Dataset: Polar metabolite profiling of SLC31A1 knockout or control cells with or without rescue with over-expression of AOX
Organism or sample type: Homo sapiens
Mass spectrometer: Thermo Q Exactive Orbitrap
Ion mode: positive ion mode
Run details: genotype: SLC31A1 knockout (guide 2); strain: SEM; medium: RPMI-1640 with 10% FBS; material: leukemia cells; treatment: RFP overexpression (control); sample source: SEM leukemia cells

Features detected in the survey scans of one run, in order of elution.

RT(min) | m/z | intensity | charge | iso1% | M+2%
8.19 | 263.087 | 1.7e5 | - | - | -
8.19 | 146.081 | 1.4e5 | - | - | -
8.19 | 214.091 | 1.3e5 | - | - | -
8.19 | 123.989 | 1.3e5 | - | - | -
8.19 | 387.089 | 1.1e5 | - | - | -
8.19 | 345.042 | 6.6e4 | - | - | -
8.19 | 318.080 | 6.0e4 | - | - | -
8.19 | 246.001 | 5.1e4 | - | - | -
8.19 | 316.101 | 4.4e4 | - | - | -
8.21 | 238.092 | 3.5e5 | - | - | -
8.21 | 277.102 | 3.5e5 | - | - | -
8.21 | 203.056 | 1.7e5 | - | - | -
8.21 | 148.097 | 1.1e5 | - | - | -
8.21 | 361.074 | 9.7e4 | - | - | -
8.21 | 279.090 | 7.2e4 | - | - | -
8.21 | 363.031 | 5.1e4 | - | - | -
8.21 | 212.055 | 5.0e4 | - | - | -
8.21 | 788.610 | 4.4e4 | - | - | -
8.24 | 366.138 | 1.5e5 | - | - | -
8.24 | 302.097 | 1.2e5 | - | - | -
8.24 | 322.105 | 8.4e4 | - | - | -
8.24 | 317.047 | 7.7e4 | - | - | -
8.24 | 472.239 | 6.2e4 | - | - | -
8.24 | 140.126 | 5.7e4 | - | - | -
8.24 | 229.199 | 5.5e4 | - | - | -
8.24 | 208.155 | 3.9e4 | - | - | -
8.26 | 213.087 | 1.5e5 | - | - | -
8.26 | 396.112 | 1.3e5 | - | - | -
8.26 | 314.084 | 1.2e5 | - | - | -
8.26 | 401.068 | 1.0e5 | - | - | -
8.26 | 166.090 | 9.3e4 | - | - | -
8.26 | 563.107 | 8.2e4 | - | - | -
8.26 | 354.102 | 6.5e4 | - | - | -
8.26 | 374.107 | 6.3e4 | - | - | -
8.26 | 195.077 | 5.4e4 | - | - | -
8.26 | 356.118 | 5.2e4 | - | - | -
8.26 | 377.117 | 4.9e4 | - | - | -
8.26 | 234.061 | 4.7e4 | - | - | -
8.26 | 256.045 | 4.4e4 | - | - | -
8.29 | 347.057 | 3.5e5 | - | - | -
8.29 | 265.103 | 3.5e5 | - | - | -
8.29 | 201.087 | 3.4e5 | - | - | -
8.29 | 178.071 | 3.3e5 | - | - | -
8.29 | 379.133 | 4.7e4 | - | - | -
8.29 | 125.023 | 4.2e4 | - | - | -
8.29 | 318.117 | 4.1e4 | - | - | -
8.32 | 344.107 | 3.0e5 | 1 | 16 | 24
8.32 | 301.052 | 1.7e5 | - | - | -
8.32 | 398.127 | 1.6e5 | - | - | -
8.32 | 228.050 | 6.8e4 | - | - | -
8.32 | 628.130 | 6.2e4 | - | - | -
8.32 | 261.072 | 6.1e4 | - | - | -
8.32 | 346.123 | 4.4e4 | - | - | -
8.32 | 486.144 | 4.1e4 | - | - | -
8.34 | 231.047 | 2.4e5 | - | - | -
8.34 | 584.144 | 1.1e5 | - | - | -
8.34 | 431.057 | 1.0e5 | - | - | -
8.34 | 191.103 | 9.7e4 | - | - | -
8.34 | 349.122 | 7.6e4 | - | - | -
8.34 | 194.102 | 5.1e4 | - | - | -
8.34 | 469.095 | 3.8e4 | - | - | -
8.37 | 205.118 | 9.3e4 | - | - | -
8.37 | 187.108 | 7.2e4 | - | - | -
8.37 | 308.133 | 6.9e4 | - | - | -
8.39 | 332.095 | 3.1e5 | - | - | -
8.39 | 512.160 | 1.7e5 | - | - | -
8.39 | 197.056 | 1.2e5 | - | - | -
8.39 | 199.060 | 7.8e4 | - | - | -
8.39 | 395.106 | 6.4e4 | - | - | -
8.39 | 449.068 | 3.7e4 | - | - | -
8.42 | 292.102 | 3.0e5 | - | - | -
8.42 | 328.103 | 1.7e5 | - | - | -
8.42 | 376.094 | 1.4e5 | - | - | -
8.42 | 412.143 | 8.4e4 | - | - | -
8.42 | 528.156 | 7.2e4 | - | - | -
8.42 | 120.061 | 6.7e4 | - | - | -
8.42 | 161.165 | 6.6e4 | - | - | -
8.42 | 321.060 | 5.0e4 | - | - | -
8.44 | 296.097 | 3.0e5 | - | - | -
8.44 | 196.073 | 2.5e5 | - | - | -
8.44 | 124.073 | 1.3e5 | - | - | -
8.44 | 460.145 | 1.2e5 | - | - | -
8.44 | 595.112 | 1.0e5 | - | - | -
8.44 | 401.213 | 7.0e4 | - | - | -
8.44 | 161.092 | 4.5e4 | - | - | -
8.47 | 358.114 | 3.5e5 | - | - | -
8.47 | 132.025 | 1.7e5 | - | - | -
8.47 | 196.064 | 1.6e5 | - | - | -
8.47 | 556.148 | 1.1e5 | - | - | -
8.47 | 88.112 | 1.1e5 | - | - | -
8.47 | 211.019 | 1.1e5 | - | - | -
8.47 | 362.073 | 1.0e5 | - | - | -
8.47 | 288.055 | 9.1e4 | - | - | -
8.47 | 385.051 | 8.7e4 | - | - | -
8.47 | 472.145 | 8.4e4 | - | - | -
8.47 | 357.118 | 8.3e4 | - | - | -
8.47 | 250.988 | 7.2e4 | - | - | -
8.47 | 456.134 | 6.5e4 | - | - | -
8.47 | 455.122 | 6.5e4 | - | - | -
8.47 | 218.114 | 6.3e4 | - | - | -
